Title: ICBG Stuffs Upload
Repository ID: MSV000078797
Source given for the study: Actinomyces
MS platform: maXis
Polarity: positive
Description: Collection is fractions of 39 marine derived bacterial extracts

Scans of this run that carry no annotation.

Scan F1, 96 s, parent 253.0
234.9 100
208.9 52
198.9 51
216.9 44
199.9 33
85.6 21
191.9 21
230.7 19
139.0 19
50.7 18
235.9 18
169.0 18
182.5 17
218.9 17

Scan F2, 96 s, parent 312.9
276.9 100
286.9 58
258.9 57
296.9 56
294.9 55
277.9 54
260.9 43
171.0 41
240.4 41
269.9 40
225.9 35
273.9 35
259.9 33
301.7 33

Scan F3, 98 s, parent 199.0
175.0 100
158.0 52
139.0 45
157.0 34
122.9 31
159.0 27
179.0 22
177.0 21
138.9 20
153.0 20
141.0 19
124.7 17
52.4 17
116.9 17

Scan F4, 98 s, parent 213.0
134.0 100
116.0 40
125.0 39
136.0 39
134.9 35
172.5 34
143.0 34
135.0 33
146.0 33
98.0 32
107.0 31
79.0 30
89.0 30
107.1 30

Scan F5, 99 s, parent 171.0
134.9 100
116.9 95
134.1 44
116.0 41
48.7 40
130.9 39
143.0 38
116.5 35
113.0 34
117.9 27
153.0 22
157.0 22
134.0 21
155.0 21

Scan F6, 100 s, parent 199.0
175.0 100
177.0 70
157.0 67
139.0 58
141.0 50
107.0 49
121.0 44
176.0 43
134.9 38
122.9 37
116.0 28
140.0 25
135.0 24
169.7 24

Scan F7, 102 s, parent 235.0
234.9 100
216.9 50
168.9 43
218.9 35
160.9 33
190.4 32
171.2 30
189.9 29
204.1 29
134.9 29
177.4 26
218.4 26
165.9 25
175.0 25

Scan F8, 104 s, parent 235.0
235.0 100
198.9 78
168.9 51
216.9 43
218.9 42
215.9 39
157.0 38
47.1 37
132.9 36
178.4 34
201.0 33
217.9 32
86.6 31
159.0 30

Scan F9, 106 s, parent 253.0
235.0 100
216.9 42
198.9 35
236.9 30
253.0 27
230.9 22
235.9 19
180.9 16
81.5 14
132.1 14
203.9 13
221.9 13
229.1 12
191.9 12

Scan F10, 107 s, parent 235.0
235.0 100
198.9 56
185.0 44
200.9 41
111.7 38
180.9 35
164.9 33
178.9 33
156.9 32
218.9 29
125.5 29
81.7 27
58.2 25
134.5 25

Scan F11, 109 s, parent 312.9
276.9 100
294.9 78
258.9 54
168.9 38
272.9 38
269.9 37
306.9 34
295.9 34
185.9 33
251.9 33
198.9 32
297.9 32
300.4 32
232.9 31

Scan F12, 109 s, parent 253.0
198.9 100
234.9 79
253.0 52
216.9 45
208.9 29
218.9 26
180.9 22
150.2 20
196.4 17
158.9 17
185.9 16
91.6 16
200.9 16
177.9 16

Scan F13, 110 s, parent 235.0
235.0 100
216.9 59
171.0 45
66.2 38
152.9 37
132.9 35
168.0 31
168.9 31
202.9 29
200.9 28
105.0 27
178.9 27
204.7 26
192.1 25

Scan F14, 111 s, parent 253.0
235.0 100
216.9 87
198.9 85
208.9 47
199.9 44
253.0 36
217.9 33
203.9 26
194.9 25
180.9 24
205.9 24
90.4 23
173.0 23
139.0 22

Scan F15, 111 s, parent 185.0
125.0 100
134.0 61
143.0 39
139.0 29
135.0 23
98.0 23
54.0 22
174.5 21
126.0 20
107.5 19
127.0 19
107.0 19
121.0 18
134.5 18

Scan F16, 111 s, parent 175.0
139.0 100
141.0 50
157.0 43
175.0 42
125.0 35
134.9 32
159.0 32
158.0 31
116.0 29
58.9 29
90.5 29
116.9 29
94.3 28
94.2 27

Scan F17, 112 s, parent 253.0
216.9 100
198.9 84
235.0 79
194.9 27
200.9 25
235.9 25
208.9 23
198.5 20
111.6 20
178.9 20
253.0 20
175.9 18
205.7 18
176.6 17

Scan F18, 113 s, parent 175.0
175.0 100
141.0 57
139.0 50
157.0 46
134.0 36
125.0 34
158.0 29
164.0 27
120.9 26
142.9 25
134.5 25
153.9 24
143.0 24
164.0 23

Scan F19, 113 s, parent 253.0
235.0 100
198.9 99
216.9 92
180.9 36
253.0 31
200.9 30
208.9 24
116.9 21
46.2 20
199.9 20
212.9 19
126.1 19
162.9 19
181.9 19

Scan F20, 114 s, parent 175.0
175.0 100
139.0 78
157.0 59
134.0 50
159.0 36
141.0 35
122.9 32
107.5 27
107.0 27
116.9 27
155.5 27
116.0 26
89.0 25
152.5 25

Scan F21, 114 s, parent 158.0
116.0 100
107.5 69
107.0 66
134.9 55
61.7 47
134.0 46
143.0 44
134.5 42
138.9 36
147.5 36
116.9 34
125.0 34
153.0 32
98.0 31

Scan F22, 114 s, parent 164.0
125.0 100
143.0 77
134.0 65
116.0 48
134.9 36
107.0 31
98.0 25
135.0 24
112.0 23
118.9 22
116.9 21
126.0 19
153.0 18
99.7 17

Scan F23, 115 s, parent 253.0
234.9 100
216.9 88
198.9 68
253.0 49
236.9 42
218.9 34
180.9 30
167.0 25
181.0 24
186.9 24
84.7 24
176.9 24
146.8 23
160.9 23

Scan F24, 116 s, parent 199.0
175.0 100
157.0 79
177.0 53
139.0 51
141.0 47
123.0 46
134.9 41
120.9 34
153.0 34
145.0 31
82.9 30
158.0 30
195.0 29
114.0 29

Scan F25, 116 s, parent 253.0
235.0 100
198.9 82
216.9 54
180.9 51
236.9 46
236.0 39
253.0 35
200.9 35
214.9 33
209.4 29
212.4 29
98.2 27
87.3 26
217.9 25

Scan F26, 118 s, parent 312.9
276.9 100
252.9 57
258.9 47
239.3 45
300.4 44
269.9 42
246.9 40
242.9 39
286.9 39
290.9 39
230.9 39
296.9 39
268.9 34
294.9 34

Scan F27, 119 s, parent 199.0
139.0 100
157.0 54
175.0 48
177.0 39
116.9 33
141.0 29
159.0 26
123.2 22
153.0 21
167.0 21
145.0 20
158.0 20
186.9 18
110.5 17

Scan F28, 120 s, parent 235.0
234.9 100
198.9 88
218.9 57
180.9 37
216.9 28
157.0 25
163.0 24
58.0 23
203.0 23
169.9 23
210.0 23
168.9 21
197.5 21
201.0 21

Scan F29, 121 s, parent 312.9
294.9 100
258.9 68
276.9 54
228.9 39
215.5 32
308.9 27
290.9 26
299.9 26
155.0 23
233.9 23
253.9 23
61.2 22
218.9 22
263.9 22

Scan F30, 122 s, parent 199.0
139.0 100
157.0 90
121.0 75
175.0 75
116.9 69
122.9 69
176.0 63
177.0 61
139.0 60
54.0 54
92.0 43
123.0 41
153.0 40
178.0 40

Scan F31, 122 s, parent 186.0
134.0 100
116.0 58
143.0 51
157.0 47
107.5 32
121.0 30
138.0 28
107.0 28
95.4 27
146.7 27
89.0 27
125.0 26
135.0 26
134.0 25

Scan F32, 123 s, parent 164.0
107.0 100
143.0 60
98.0 56
155.0 50
99.0 45
89.0 44
134.0 44
125.0 44
118.9 37
120.9 36
89.4 36
116.0 33
99.0 33
136.9 33

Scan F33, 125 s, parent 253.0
234.9 100
198.9 67
216.9 62
253.0 32
200.9 27
212.9 24
156.0 23
185.9 23
236.9 22
93.3 22
167.9 21
132.9 21
155.0 21
121.1 20

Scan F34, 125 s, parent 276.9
235.0 100
134.9 76
216.9 71
171.0 40
251.9 38
225.5 38
198.9 37
227.9 36
194.9 35
200.9 35
253.0 34
153.0 33
235.9 33
230.9 32

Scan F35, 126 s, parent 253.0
234.9 100
198.9 38
216.9 27
180.9 25
253.0 24
236.0 23
199.9 19
236.9 17
178.9 14
157.0 14
200.9 13
211.9 12
233.9 12
167.9 11

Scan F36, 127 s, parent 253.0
234.9 100
216.9 68
198.9 46
252.9 27
180.9 24
86.6 21
234.2 21
200.9 21
176.2 20
230.9 20
122.4 20
214.9 20
61.0 19
167.9 19

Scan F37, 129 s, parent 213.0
125.0 100
143.0 86
116.0 64
134.0 61
107.0 53
73.5 47
164.4 43
134.5 41
171.0 38
175.0 38
166.0 36
151.0 35
159.0 34
172.0 34

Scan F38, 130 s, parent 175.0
139.0 100
175.0 89
107.0 41
121.0 40
151.0 40
134.9 39
158.0 36
157.0 35
143.0 33
159.0 31
138.5 29
134.0 27
109.0 24
116.0 24

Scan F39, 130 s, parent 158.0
125.0 100
143.0 88
116.9 79
134.0 68
89.0 66
107.0 62
98.0 61
58.3 42
112.0 41
98.9 37
126.0 37
84.0 34
116.0 34
134.5 34

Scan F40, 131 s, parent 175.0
138.9 100
157.0 96
175.0 59
116.0 50
134.9 36
121.0 26
125.0 26
116.9 23
143.0 22
134.0 21
141.0 20
98.0 18
71.7 17
117.0 17

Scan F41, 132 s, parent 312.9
276.9 100
294.9 47
258.9 31
250.9 23
281.9 22
312.9 22
278.9 21
273.9 20
186.4 19
220.9 18
274.9 18
259.9 18
113.7 16
260.9 16

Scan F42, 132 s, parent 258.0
216.9 100
234.9 57
253.0 49
198.9 49
223.9 38
236.9 35
204.9 32
94.4 30
150.9 30
200.9 29
183.9 28
134.0 27
110.6 27
172.0 27

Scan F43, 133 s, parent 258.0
234.9 100
216.9 46
236.9 44
146.0 38
253.0 37
134.0 31
162.0 31
163.9 30
256.4 30
200.9 29
164.0 28
131.0 27
230.9 27
254.9 27

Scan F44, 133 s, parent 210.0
116.0 100
134.0 67
98.0 63
125.0 43
89.0 42
89.5 42
128.4 36
105.0 34
118.9 34
143.0 34
134.5 33
157.0 33
185.0 31
205.0 31

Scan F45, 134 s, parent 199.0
139.0 100
175.0 90
121.0 63
157.0 62
177.0 47
122.9 43
140.0 27
132.0 25
141.0 21
136.9 21
153.0 20
60.6 16
97.7 16
101.0 15

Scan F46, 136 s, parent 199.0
157.0 100
175.0 56
122.9 40
139.0 32
177.0 31
134.9 24
141.0 23
151.0 21
121.0 21
168.6 15
159.0 15
68.8 15
62.8 13
50.3 13

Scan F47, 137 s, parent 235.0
198.9 100
234.9 96
168.9 64
216.9 56
151.0 53
218.9 52
189.5 42
199.9 42
178.9 40
164.9 38
157.0 33
131.0 32
167.0 32
180.9 31

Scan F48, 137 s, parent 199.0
139.0 100
175.0 80
157.0 70
121.0 35
141.0 35
122.9 35
153.0 34
177.0 30
134.9 29
92.3 23
159.0 23
194.0 21
162.9 19
117.9 19

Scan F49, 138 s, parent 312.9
258.9 100
294.9 97
278.9 65
276.9 59
312.9 50
243.4 47
296.9 46
116.8 43
259.9 42
241.9 41
87.8 40
269.9 39
234.4 37
174.8 35

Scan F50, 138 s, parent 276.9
194.9 100
198.9 97
216.9 82
208.9 68
220.9 67
134.9 62
223.0 54
155.0 52
251.9 51
82.8 50
153.0 50
120.2 47
120.9 47
167.9 44

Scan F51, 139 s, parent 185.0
134.0 100
107.0 82
143.0 67
116.5 65
125.0 61
143.5 42
127.0 40
88.9 39
98.0 39
116.0 39
164.0 39
155.0 37
98.0 37
129.9 37

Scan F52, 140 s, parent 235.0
234.9 100
216.9 66
121.0 49
198.9 42
200.9 39
169.9 31
180.9 30
169.0 28
213.9 28
218.9 27
230.9 27
116.9 25
157.0 24
219.0 24

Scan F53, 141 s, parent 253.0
198.9 100
234.9 75
236.9 66
216.9 65
252.9 53
180.9 48
199.9 42
218.9 41
200.9 34
208.9 33
239.9 27
243.4 27
165.5 26
242.9 25

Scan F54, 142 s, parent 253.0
216.9 100
234.9 95
198.9 73
208.9 41
252.9 39
237.0 32
236.9 24
180.9 23
167.9 22
78.7 20
137.0 19
168.9 19
223.0 19
237.9 19

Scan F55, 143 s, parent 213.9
134.0 100
175.0 59
143.0 48
196.9 37
164.0 36
116.0 34
125.0 34
98.0 33
144.0 33
127.0 32
203.9 32
107.0 30
169.9 30
194.9 30

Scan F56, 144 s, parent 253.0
234.9 100
198.9 52
252.9 31
237.0 25
216.9 24
217.9 16
195.0 14
137.8 14
173.0 14
84.9 13
149.9 13
180.9 12
212.9 12
199.9 12

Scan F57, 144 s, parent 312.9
276.9 100
258.9 59
296.9 53
137.7 42
224.9 38
243.0 36
281.4 35
312.9 35
261.9 32
268.9 32
188.3 31
260.9 31
263.9 31
295.9 31

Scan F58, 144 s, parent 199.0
157.0 100
175.0 61
122.9 53
141.0 49
121.0 46
159.0 45
116.9 35
139.9 33
157.0 31
182.9 31
134.9 27
176.0 27
177.0 27
139.0 26

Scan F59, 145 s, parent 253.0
234.9 100
198.9 51
216.9 35
157.0 31
199.9 27
236.9 27
194.9 23
253.0 22
155.9 22
191.9 22
196.9 20
139.0 19
160.9 18
230.9 18

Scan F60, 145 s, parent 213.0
125.0 100
134.0 56
137.9 35
98.0 32
133.0 30
126.0 29
164.0 29
128.4 28
143.0 28
118.9 28
77.1 27
93.3 27
136.0 27
185.9 27

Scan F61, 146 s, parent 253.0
198.9 100
234.9 96
216.9 33
218.9 21
253.0 19
142.5 19
186.9 16
55.5 16
180.9 16
214.9 16
158.0 15
208.9 15
232.9 15
158.9 15

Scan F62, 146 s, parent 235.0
198.9 100
235.0 92
200.9 75
162.0 64
180.9 61
182.9 45
116.9 45
191.9 45
208.9 41
168.1 38
169.9 38
88.2 36
170.9 36
223.4 35

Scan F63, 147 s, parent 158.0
143.0 100
98.0 64
134.0 62
116.5 39
88.9 38
125.5 34
116.0 33
125.0 33
107.0 30
108.0 29
131.0 28
134.9 26
46.7 24
72.6 24

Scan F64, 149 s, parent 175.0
139.0 100
157.0 98
175.0 94
134.0 62
173.0 43
141.0 41
148.9 30
143.0 28
122.9 27
121.0 25
138.5 25
158.0 24
125.0 24
146.5 23

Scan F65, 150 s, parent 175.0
139.0 100
157.0 75
175.0 62
134.9 41
134.0 40
125.0 31
120.9 30
123.0 29
151.5 26
158.0 22
140.0 22
143.5 22
80.1 21
141.0 21

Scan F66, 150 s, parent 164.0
134.0 100
125.0 70
143.0 64
107.0 61
112.5 45
107.5 38
129.9 36
134.5 34
59.6 33
141.0 33
116.0 31
134.9 31
100.4 30
98.0 29

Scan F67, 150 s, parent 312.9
294.9 100
276.9 75
258.9 71
296.9 47
312.9 45
242.4 39
206.4 36
260.0 35
295.9 35
246.9 34
262.4 33
294.9 33
286.9 32
243.9 31

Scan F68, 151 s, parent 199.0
175.0 100
141.0 83
139.0 74
157.0 58
134.9 38
122.9 35
120.9 32
177.0 31
159.0 30
176.0 28
115.1 23
151.0 22
177.0 22
57.3 21

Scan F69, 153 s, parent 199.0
139.0 100
175.0 90
123.0 49
157.0 46
141.0 45
134.9 38
177.0 34
121.0 30
151.0 29
82.1 28
177.0 28
159.0 28
144.5 27
100.9 26

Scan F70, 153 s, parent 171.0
116.9 100
143.0 82
134.9 75
116.0 70
98.0 59
137.0 50
134.0 48
125.0 45
153.0 45
146.5 44
138.9 42
98.0 41
111.0 39
171.0 37

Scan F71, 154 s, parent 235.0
198.9 100
180.9 68
235.0 60
200.9 48
218.9 41
230.9 39
216.9 35
199.0 33
208.9 31
149.9 29
217.9 27
139.0 27
172.0 26
201.9 26

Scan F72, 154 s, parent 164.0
134.0 100
125.0 53
134.9 49
128.9 39
130.0 37
98.0 35
152.9 32
155.0 32
143.0 31
58.4 23
107.0 23
94.1 22
157.0 22
142.0 21

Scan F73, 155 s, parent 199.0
139.0 100
157.0 83
175.0 64
177.0 55
141.0 46
193.0 28
195.0 27
159.0 26
159.0 26
98.2 24
145.8 23
153.0 23
121.0 22
142.6 22

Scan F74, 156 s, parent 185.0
125.0 100
134.0 88
116.0 88
98.0 50
107.5 46
164.0 46
134.9 34
135.0 33
127.9 28
143.0 27
134.5 25
98.5 25
107.0 25
157.0 25

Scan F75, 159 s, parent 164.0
134.0 100
125.0 53
143.0 52
98.0 52
99.0 33
127.9 33
134.9 28
88.9 28
164.0 28
116.0 26
116.9 26
116.0 26
155.1 26
134.5 25

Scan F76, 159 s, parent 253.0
198.9 100
234.9 87
216.9 71
235.9 34
253.0 27
182.9 25
236.9 25
199.9 24
208.9 24
165.0 23
251.1 22
85.7 21
194.4 19
64.6 19

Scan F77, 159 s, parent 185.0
134.0 100
125.0 49
143.0 47
175.0 46
139.0 43
157.0 38
134.9 35
116.0 31
117.0 31
107.0 28
89.4 26
98.0 25
89.0 25
123.0 23

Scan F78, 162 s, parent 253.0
234.9 100
198.9 99
216.9 65
235.9 47
223.4 43
160.9 42
139.0 40
236.9 39
186.9 34
253.0 34
146.0 30
230.9 30
116.6 28
193.3 27

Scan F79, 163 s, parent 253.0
234.9 100
216.9 63
198.9 54
165.9 24
218.9 23
180.9 23
253.0 22
121.0 17
148.0 16
196.9 16
96.9 15
134.1 15
175.0 15
183.9 15

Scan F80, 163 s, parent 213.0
143.0 100
116.9 71
134.0 67
156.0 59
102.2 46
145.0 42
165.5 42
134.5 40
117.0 39
107.0 38
131.2 38
116.0 36
194.9 34
60.7 34

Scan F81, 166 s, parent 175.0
139.0 100
157.0 78
175.0 55
158.0 44
141.0 40
116.0 34
114.0 29
173.0 28
122.9 28
134.0 28
134.9 28
135.0 26
116.7 26
167.6 26

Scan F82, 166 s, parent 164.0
134.0 100
98.0 35
107.0 26
134.1 23
134.5 23
118.9 19
79.0 18
157.0 18
89.0 18
98.0 17
126.0 17
135.9 16
146.0 16
116.9 15

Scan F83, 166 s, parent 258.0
252.9 100
234.9 55
236.9 51
198.9 45
222.9 42
216.9 37
229.9 34
137.9 34
143.0 32
135.1 31
166.9 30
178.9 30
193.0 28
217.4 28

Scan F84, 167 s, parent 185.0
134.0 100
125.0 61
116.0 53
143.0 49
107.0 47
89.0 31
122.0 31
125.5 31
131.0 31
127.0 30
121.0 30
143.5 30
155.5 29
130.7 27

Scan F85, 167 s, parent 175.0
139.0 100
157.0 78
141.0 47
175.0 44
134.0 39
116.9 36
45.7 33
90.8 30
135.0 30
120.9 28
52.3 28
134.8 27
93.2 27
174.7 27

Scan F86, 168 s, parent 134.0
89.0 100
98.0 54
120.9 50
125.0 50
134.0 50
116.5 49
116.9 31

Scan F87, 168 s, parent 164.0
134.0 100
51.2 31
126.0 30
143.0 29
144.0 26
107.5 26
134.5 26
139.0 24
122.1 24
98.0 23
132.9 22
89.0 21
164.0 21
107.0 20

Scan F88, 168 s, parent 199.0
175.0 100
139.0 98
157.0 68
122.9 41
153.3 24
175.0 24
177.0 23
80.7 23
167.0 23
159.0 23
72.3 22
173.0 22
78.0 22
55.0 21

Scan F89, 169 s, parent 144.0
125.0 100
134.9 74
116.9 72
134.0 67
116.0 52
98.0 42
139.0 42
120.9 39
107.0 38
126.0 36
111.0 35
117.9 35
134.5 26
138.9 23

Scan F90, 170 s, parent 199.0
175.0 100
139.0 89
159.0 71
157.0 63
175.0 57
177.0 50
141.0 49
176.0 41
122.9 33
129.0 32
71.8 32
88.0 31
52.8 30
92.9 29

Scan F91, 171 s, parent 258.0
198.9 100
178.9 50
225.9 45
245.7 45
103.6 42
166.0 41
229.9 41
116.0 40
176.9 40
190.4 40
170.9 38
196.9 38
214.4 37
234.9 36
